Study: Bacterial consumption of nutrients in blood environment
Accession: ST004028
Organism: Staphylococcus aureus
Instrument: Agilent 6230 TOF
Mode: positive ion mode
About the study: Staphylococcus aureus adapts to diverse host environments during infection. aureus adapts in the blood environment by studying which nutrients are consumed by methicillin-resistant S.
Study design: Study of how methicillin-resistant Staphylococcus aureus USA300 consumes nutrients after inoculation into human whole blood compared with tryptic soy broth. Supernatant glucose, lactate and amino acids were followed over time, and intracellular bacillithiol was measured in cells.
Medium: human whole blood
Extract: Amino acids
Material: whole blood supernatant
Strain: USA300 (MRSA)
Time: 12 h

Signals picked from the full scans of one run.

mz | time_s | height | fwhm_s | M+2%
219.114 | 737 | 8.3e3 | 22 | -
241.206 | 737 | 7.5e3 | 13 | -
177.090 | 738 | 2.7e4 | 14 | -
155.529 | 738 | 2.4e4 | 32 | -
129.026 | 738 | 2.1e4 | 17 | -
373.067 | 738 | 1.4e4 | 34 | -
105.997 | 738 | 1.1e4 | 30 | -
135.069 | 738 | 1.1e4 | 28 | -
67.523 | 738 | 9.1e3 | 30 | -
287.074 | 738 | 7.7e3 | 21 | -
327.121 | 738 | 7.6e3 | 9 | -
298.014 | 739 | 3.3e4 | 32 | -
143.118 | 739 | 2.9e4 | 5 | -
151.037 | 739 | 2.6e4 | 28 | -
210.091 | 739 | 1.6e4 | 26 | -
216.089 | 739 | 1.4e4 | 10 | -
182.132 | 739 | 1.3e4 | 10 | -
104.055 | 739 | 1.2e4 | 30 | -
253.111 | 739 | 1.1e4 | 14 | -
293.155 | 739 | 9.4e3 | 14 | -
199.076 | 739 | 8.9e3 | 8 | -
297.061 | 739 | 7.2e3 | 12 | -
116.056 | 740 | 3.0e4 | 50 | -
112.555 | 740 | 2.0e4 | 19 | -
129.024 | 740 | 1.9e4 | 33 | -
200.047 | 740 | 1.8e4 | 6 | -
170.063 | 740 | 1.7e4 | 26 | -
126.507 | 740 | 1.6e4 | 31 | -
130.080 | 740 | 1.5e4 | 11 | -
171.038 | 740 | 1.3e4 | 10 | -
142.115 | 740 | 8.8e3 | 15 | -
150.518 | 740 | 8.0e3 | 33 | -
146.575 | 740 | 7.5e3 | 22 | -
206.062 | 740 | 7.4e3 | 10 | -
196.555 | 741 | 1.4e4 | 27 | -
277.104 | 741 | 1.1e4 | 11 | -
109.533 | 741 | 7.5e3 | 15 | -
339.037 | 741 | 7.2e3 | 11 | -
108.551 | 741 | 7.2e3 | 20 | -
160.579 | 741 | 6.8e3 | 28 | -
216.085 | 742 | 1.3e4 | 14 | -
71.511 | 742 | 1.3e4 | 42 | -
164.536 | 742 | 1.1e4 | 26 | -
256.099 | 742 | 6.7e3 | 16 | -
263.088 | 743 | 3.1e4 | 53 | -
134.058 | 743 | 2.8e4 | 32 | -
208.561 | 743 | 1.2e4 | 33 | -
257.032 | 743 | 1.1e4 | 17 | -
135.515 | 743 | 1.1e4 | 30 | -
285.113 | 743 | 1.1e4 | 32 | -
300.034 | 743 | 1.1e4 | 19 | -
444.985 | 743 | 7.6e3 | 26 | -
290.117 | 743 | 7.4e3 | 8 | -
92.993 | 743 | 7.3e3 | 33 | -
205.054 | 744 | 3.0e4 | 26 | -
256.987 | 744 | 2.1e4 | 33 | -
372.031 | 744 | 1.9e4 | 32 | -
179.540 | 744 | 1.6e4 | 34 | -
319.146 | 744 | 1.0e4 | 36 | -
276.154 | 744 | 1.0e4 | 8 | -
276.091 | 744 | 9.2e3 | 19 | -
281.001 | 744 | 8.9e3 | 14 | -
69.984 | 744 | 8.6e3 | 56 | -
149.074 | 745 | 3.9e4 | 38 | -
115.044 | 745 | 3.6e4 | 362 | -
300.115 | 745 | 2.9e4 | 37 | -
177.092 | 745 | 2.8e4 | 38 | -
141.563 | 745 | 2.4e4 | 522 | -
130.005 | 745 | 1.9e4 | 35 | -
147.004 | 745 | 1.6e4 | 29 | -
196.039 | 745 | 1.5e4 | 23 | -
249.100 | 745 | 1.5e4 | 18 | -
171.044 | 745 | 1.4e4 | 6 | -
70.061 | 745 | 1.3e4 | 5 | -
113.982 | 745 | 1.2e4 | 29 | -
62.490 | 745 | 1.1e4 | 60 | -
265.033 | 745 | 8.6e3 | 29 | -
375.077 | 745 | 8.0e3 | 14 | -
228.500 | 745 | 8.0e3 | 12 | -
302.002 | 745 | 7.6e3 | 14 | -
255.951 | 745 | 7.5e3 | 27 | -
154.072 | 745 | 6.7e3 | 11 | -
317.131 | 746 | 3.9e4 | 37 | -
258.067 | 746 | 3.7e4 | 50 | -
203.060 | 746 | 3.7e4 | 36 | -
151.072 | 746 | 3.6e4 | 30 | -
204.545 | 746 | 3.2e4 | 29 | -
134.496 | 746 | 2.2e4 | 29 | -
154.570 | 746 | 2.2e4 | 59 | -
106.534 | 746 | 2.1e4 | 77 | -
272.087 | 746 | 1.9e4 | 39 | -
288.116 | 746 | 1.9e4 | 37 | -
114.016 | 746 | 1.8e4 | 24 | -
188.053 | 746 | 1.8e4 | 23 | -
210.993 | 746 | 1.7e4 | 538 | -
112.551 | 746 | 1.5e4 | 26 | -
222.074 | 746 | 1.5e4 | 26 | -
211.037 | 746 | 1.3e4 | 30 | -
257.522 | 746 | 1.3e4 | 26 | -
286.541 | 746 | 1.3e4 | 29 | -
302.131 | 746 | 1.3e4 | 39 | -
296.977 | 746 | 1.1e4 | 21 | -
190.986 | 746 | 1.1e4 | 6 | -
93.506 | 746 | 9.3e3 | 25 | -
319.017 | 746 | 9.2e3 | 20 | -
377.052 | 746 | 9.0e3 | 20 | -
121.557 | 746 | 8.1e3 | 12 | -
460.966 | 746 | 7.9e3 | 25 | -
269.526 | 746 | 7.6e3 | 26 | -
301.046 | 746 | 7.6e3 | 9 | -
374.054 | 746 | 7.6e3 | 20 | -
256.095 | 746 | 6.9e3 | 12 | -
159.075 | 746 | 6.8e3 | 35 | -
163.519 | 747 | 3.3e4 | 29 | -
217.045 | 747 | 3.2e4 | 54 | -
389.047 | 747 | 2.4e4 | 32 | -
137.068 | 747 | 2.2e4 | 45 | -
283.101 | 747 | 2.2e4 | 52 | -
278.034 | 747 | 1.6e4 | 35 | -
237.008 | 747 | 1.4e4 | 35 | -
207.990 | 747 | 1.4e4 | 21 | -
249.097 | 747 | 1.3e4 | 20 | -
310.060 | 747 | 1.2e4 | 24 | -
273.112 | 747 | 1.1e4 | 23 | -
266.029 | 747 | 1.1e4 | 31 | -
327.079 | 747 | 1.1e4 | 7 | -
356.053 | 747 | 1.1e4 | 31 | -
241.092 | 747 | 1.1e4 | 10 | -
191.546 | 747 | 1.0e4 | 24 | -
219.060 | 747 | 9.4e3 | 96 | -
143.506 | 747 | 8.9e3 | 24 | -
194.987 | 747 | 8.3e3 | 8 | -
344.043 | 747 | 7.6e3 | 11 | -
133.560 | 747 | 7.0e3 | 24 | -
291.116 | 747 | 6.7e3 | 19 | -
246.071 | 748 | 2.6e4 | 38 | -
175.524 | 748 | 2.2e4 | 30 | -
214.921 | 748 | 1.8e4 | 31 | -
271.102 | 748 | 1.7e4 | 63 | -
159.016 | 748 | 1.6e4 | 29 | -
130.073 | 748 | 1.2e4 | 7 | -
266.083 | 748 | 1.1e4 | 29 | -
360.033 | 748 | 1.0e4 | 31 | -
355.017 | 748 | 1.0e4 | 22 | -
142.070 | 748 | 9.9e3 | 15 | -
361.064 | 748 | 9.4e3 | 15 | -
339.045 | 748 | 7.6e3 | 6 | -
128.951 | 748 | 6.7e3 | 27 | -
265.181 | 749 | 3.5e4 | 22 | -
316.028 | 749 | 1.9e4 | 32 | -
303.030 | 749 | 1.4e4 | 32 | -
252.020 | 749 | 1.4e4 | 64 | -
176.550 | 749 | 1.4e4 | 20 | -
177.047 | 749 | 1.0e4 | 9 | -
158.080 | 749 | 8.3e3 | 29 | -
205.562 | 749 | 7.6e3 | 21 | -
196.096 | 749 | 7.2e3 | 12 | -
215.092 | 750 | 1.9e4 | 9 | -
182.122 | 750 | 9.7e3 | 12 | -
232.105 | 751 | 1.8e4 | 20 | -
329.974 | 751 | 9.4e3 | 20 | -
276.095 | 751 | 8.8e3 | 12 | -
199.079 | 751 | 7.9e3 | 7 | -
270.040 | 751 | 7.4e3 | 12 | -
188.184 | 752 | 1.8e4 | 6 | -
318.023 | 752 | 8.2e3 | 48 | -
281.009 | 752 | 7.3e3 | 8 | -
241.098 | 753 | 1.2e4 | 9 | -
295.048 | 753 | 1.1e4 | 11 | -
293.174 | 753 | 8.0e3 | 6 | -
360.692 | 754 | 1.4e4 | 13 | -
175.146 | 754 | 9.1e3 | 4 | -
377.047 | 754 | 7.8e3 | 8 | -
56.975 | 755 | 1.5e4 | 57 | -
249.010 | 755 | 1.0e4 | 12 | -
310.049 | 756 | 1.2e4 | 26 | -
241.205 | 756 | 7.0e3 | 8 | -
361.008 | 757 | 1.2e4 | 9 | -
121.555 | 757 | 8.0e3 | 19 | -
357.058 | 760 | 7.1e3 | 17 | -
161.130 | 762 | 3.5e4 | 11 | -
333.032 | 763 | 1.8e4 | 52 | -
257.036 | 763 | 1.2e4 | 19 | -
305.122 | 763 | 7.9e3 | 6 | -
350.054 | 764 | 2.4e4 | 34 | -
113.106 | 764 | 1.9e4 | 29 | -
130.085 | 764 | 1.4e4 | 5 | -
89.105 | 765 | 4.0e4 | 11 | -
316.689 | 767 | 1.0e4 | 6 | -
335.035 | 768 | 2.7e4 | 43 | -
223.200 | 768 | 1.1e4 | 11 | -
266.165 | 770 | 3.9e4 | 8 | -
133.585 | 770 | 3.5e4 | 8 | -
303.036 | 770 | 6.8e3 | 16 | -
134.082 | 771 | 1.5e4 | 7 | -
369.066 | 772 | 3.8e4 | 36 | -
248.092 | 772 | 1.8e4 | 202 | -
237.090 | 772 | 1.5e4 | 13 | -
58.065 | 772 | 1.4e4 | 23 | -
147.018 | 772 | 1.1e4 | 7 | -
285.028 | 772 | 1.1e4 | 18 | -
206.166 | 772 | 8.3e3 | 7 | -
370.059 | 772 | 7.7e3 | 20 | -
223.072 | 773 | 2.4e4 | 37 | -
276.999 | 773 | 1.3e4 | 16 | -
295.042 | 773 | 1.2e4 | 21 | -
222.101 | 773 | 1.2e4 | 8 | -
233.972 | 773 | 8.7e3 | 31 | -
326.049 | 773 | 8.1e3 | 45 | -
357.064 | 773 | 7.9e3 | 21 | -
371.075 | 773 | 7.9e3 | 27 | -
303.091 | 773 | 7.1e3 | 6 | -
387.006 | 774 | 2.5e4 | 55 | -
193.080 | 774 | 2.3e4 | 12 | -
215.105 | 774 | 1.9e4 | 17 | -
112.556 | 774 | 1.4e4 | 8 | -
274.997 | 774 | 1.4e4 | 35 | -
235.010 | 774 | 1.1e4 | 31 | -
192.060 | 774 | 1.1e4 | 15 | -
359.013 | 774 | 9.0e3 | 41 | -
283.033 | 774 | 9.0e3 | 28 | -
307.036 | 774 | 8.8e3 | 42 | -
235.966 | 774 | 8.2e3 | 31 | -
337.045 | 774 | 8.0e3 | 16 | -
357.060 | 774 | 7.6e3 | 10 | -
371.002 | 774 | 7.1e3 | 30 | -
372.023 | 774 | 6.7e3 | 14 | -
228.101 | 775 | 3.3e4 | 23 | -
328.965 | 775 | 2.8e4 | 36 | -
104.106 | 775 | 2.2e4 | 184 | -
367.069 | 775 | 1.8e4 | 32 | -
236.093 | 775 | 1.6e4 | 38 | -
293.046 | 775 | 1.3e4 | 36 | -
159.015 | 775 | 1.3e4 | 12 | -
246.125 | 775 | 1.3e4 | 18 | -
170.069 | 775 | 1.1e4 | 9 | -
249.101 | 775 | 9.9e3 | 12 | -
224.019 | 775 | 9.6e3 | 19 | -
179.541 | 775 | 9.1e3 | 8 | -
340.048 | 775 | 8.9e3 | 33 | -
145.002 | 775 | 7.4e3 | 7 | -
338.047 | 775 | 6.8e3 | 14 | -
355.049 | 775 | 6.7e3 | 15 | -
369.990 | 776 | 1.9e4 | 31 | -
200.033 | 776 | 1.3e4 | 18 | -
170.066 | 776 | 1.2e4 | 16 | -
126.099 | 776 | 1.2e4 | 11 | -
189.059 | 776 | 1.1e4 | 47 | -
198.106 | 776 | 8.8e3 | 9 | -
172.083 | 776 | 8.7e3 | 26 | -
229.118 | 777 | 2.5e4 | 479 | -
317.125 | 777 | 2.3e4 | 26 | -
116.528 | 777 | 2.1e4 | 9 | -
216.052 | 777 | 1.4e4 | 39 | -
272.969 | 777 | 1.1e4 | 14 | -
149.579 | 777 | 1.1e4 | 16 | -
147.015 | 777 | 1.1e4 | 18 | -
182.994 | 777 | 9.2e3 | 21 | -
239.183 | 777 | 8.6e3 | 4 | -
276.075 | 777 | 8.3e3 | 9 | -
109.532 | 777 | 8.2e3 | 16 | -
326.990 | 777 | 7.5e3 | 9 | -
67.522 | 777 | 7.0e3 | 22 | -
160.578 | 777 | 6.9e3 | 8 | -
229.052 | 778 | 1.3e4 | 69 | -
222.098 | 778 | 1.1e4 | 7 | -
285.033 | 778 | 9.6e3 | 11 | -
140.954 | 778 | 9.2e3 | 6 | -
395.224 | 778 | 8.5e3 | 13 | -
319.139 | 778 | 8.4e3 | 12 | -
343.062 | 778 | 8.1e3 | 17 | -
104.057 | 778 | 7.9e3 | 14 | -
181.984 | 778 | 7.4e3 | 6 | -
302.967 | 779 | 1.3e4 | 75 | -
408.880 | 779 | 9.0e3 | 5 | -
266.097 | 779 | 8.4e3 | 14 | -
219.128 | 779 | 7.8e3 | 17 | -
311.952 | 779 | 6.9e3 | 21 | -
235.088 | 780 | 2.0e4 | 16 | -
408.540 | 780 | 1.4e4 | 11 | -
442.224 | 780 | 1.2e4 | 10 | -
365.525 | 780 | 8.7e3 | 6 | -
378.951 | 781 | 1.2e4 | 101 | -
159.010 | 781 | 9.3e3 | 8 | -
149.581 | 781 | 8.8e3 | 8 | -
142.070 | 781 | 8.2e3 | 8 | -
200.178 | 782 | 2.3e4 | 12 | -
293.172 | 782 | 1.1e4 | 9 | -
204.049 | 782 | 8.5e3 | 8 | -
158.077 | 782 | 8.4e3 | 23 | -
221.066 | 783 | 3.6e4 | 59 | -
132.099 | 783 | 1.2e4 | 5 | -
232.110 | 783 | 8.8e3 | 12 | -
175.023 | 784 | 2.9e4 | 41 | -
182.070 | 784 | 2.3e4 | 65 | -
150.023 | 784 | 8.1e3 | 19 | -
339.209 | 784 | 6.9e3 | 47 | -
182.116 | 785 | 1.9e4 | 35 | -
223.124 | 785 | 1.8e4 | 37 | -
246.475 | 785 | 9.5e3 | 9 | -
268.126 | 785 | 7.7e3 | 58 | -
288.110 | 785 | 7.0e3 | 8 | -
246.062 | 786 | 1.7e4 | 7 | -
188.188 | 786 | 1.2e4 | 9 | -
323.045 | 786 | 1.0e4 | 83 | -
307.123 | 786 | 8.4e3 | 19 | -
369.215 | 786 | 7.9e3 | 9 | -
204.045 | 786 | 7.1e3 | 15 | -
322.185 | 787 | 1.6e4 | 10 | -
310.205 | 787 | 1.5e4 | 72 | -
171.084 | 787 | 1.2e4 | 8 | -
73.586 | 787 | 1.1e4 | 9 | -
413.227 | 787 | 6.9e3 | 33 | -
189.111 | 787 | 6.9e3 | 11 | -
127.122 | 788 | 1.9e4 | 15 | -
303.088 | 788 | 1.1e4 | 9 | -
287.093 | 788 | 1.0e4 | 94 | -
273.072 | 788 | 7.2e3 | 7 | -
257.132 | 789 | 1.1e4 | 18 | -
305.110 | 789 | 9.2e3 | 6 | -
249.107 | 790 | 1.0e4 | 6 | -
307.128 | 790 | 8.4e3 | 14 | -
327.181 | 790 | 7.5e3 | 6 | -
159.006 | 790 | 7.4e3 | 6 | -
224.105 | 790 | 7.3e3 | 10 | -
336.323 | 791 | 6.7e3 | 64 | -
217.113 | 792 | 2.0e4 | 182 | -
250.108 | 792 | 1.3e4 | 125 | -
196.091 | 793 | 1.4e4 | 25 | -
280.177 | 793 | 7.5e3 | 14 | -
147.018 | 793 | 7.3e3 | 17 | -
357.254 | 794 | 2.4e4 | 13 | -
156.150 | 794 | 2.4e4 | 15 | -
144.120 | 794 | 1.7e4 | 240 | -
239.184 | 794 | 1.3e4 | 12 | -
173.176 | 794 | 7.7e3 | 5 | -
246.066 | 795 | 1.5e4 | 71 | -
159.151 | 796 | 1.3e4 | 14 | -
305.115 | 796 | 8.9e3 | 7 | -
310.209 | 797 | 1.4e4 | 10 | -
291.096 | 797 | 8.9e3 | 11 | -
281.144 | 797 | 7.6e3 | 12 | -
263.181 | 797 | 7.3e3 | 11 | -
222.111 | 798 | 1.1e4 | 9 | -
292.255 | 798 | 7.8e3 | 15 | -
216.098 | 798 | 7.3e3 | 21 | -
195.158 | 799 | 1.5e4 | 14 | -
309.135 | 799 | 9.6e3 | 21 | -
203.104 | 799 | 9.1e3 | 15 | -
272.091 | 799 | 7.4e3 | 25 | -
292.258 | 800 | 6.6e3 | 9 | -
127.047 | 801 | 2.5e4 | 27 | -
171.089 | 801 | 1.3e4 | 22 | -
257.130 | 801 | 1.1e4 | 47 | -
245.237 | 802 | 1.9e4 | 13 | -
315.033 | 803 | 8.2e3 | 13 | -
271.108 | 804 | 1.6e4 | 4 | -
369.251 | 804 | 1.5e4 | 17 | -
323.169 | 804 | 7.1e3 | 5 | -
200.034 | 805 | 8.8e3 | 15 | -
215.117 | 806 | 2.0e4 | 34 | -
307.131 | 806 | 9.0e3 | 9 | -
147.980 | 806 | 7.9e3 | 284 | -
276.080 | 806 | 6.7e3 | 26 | -
223.092 | 807 | 1.8e4 | 10 | -
381.224 | 807 | 7.3e3 | 19 | -
506.511 | 807 | 6.7e3 | 10 | -
236.097 | 808 | 1.3e4 | 21 | -
265.174 | 808 | 9.7e3 | 14 | -
506.764 | 808 | 7.1e3 | 8 | -
198.115 | 809 | 1.3e4 | 38 | -
76.038 | 809 | 1.1e4 | 23 | -
425.293 | 809 | 6.8e3 | 28 | -
175.026 | 810 | 1.6e4 | 109 | -
271.105 | 810 | 1.6e4 | 5 | -
263.178 | 810 | 9.3e3 | 9 | -
451.306 | 810 | 9.0e3 | 13 | -
413.227 | 810 | 7.2e3 | 89 | -
262.096 | 811 | 9.4e3 | 8 | -
172.086 | 811 | 7.1e3 | 19 | -
232.110 | 812 | 9.2e3 | 23 | -
189.059 | 812 | 8.8e3 | 10 | -
170.076 | 812 | 8.8e3 | 29 | -
537.307 | 812 | 8.2e3 | 16 | -
263.173 | 812 | 8.1e3 | 12 | -
322.186 | 813 | 1.7e4 | 6 | -
365.171 | 813 | 1.3e4 | 349 | -
203.099 | 813 | 7.7e3 | 12 | -
451.302 | 814 | 7.2e3 | 9 | -
322.191 | 815 | 1.8e4 | 150 | -
295.207 | 815 | 1.7e4 | 51 | -
158.967 | 815 | 8.7e3 | 28 | -
191.062 | 815 | 7.6e3 | 36 | -
142.076 | 815 | 6.9e3 | 15 | -
236.102 | 816 | 1.1e4 | 8 | -
170.080 | 816 | 9.1e3 | 25 | -
237.111 | 817 | 2.5e4 | 145 | -
182.113 | 817 | 1.9e4 | 32 | -
252.985 | 817 | 1.5e4 | 23 | -
113.047 | 817 | 6.9e3 | 36 | -
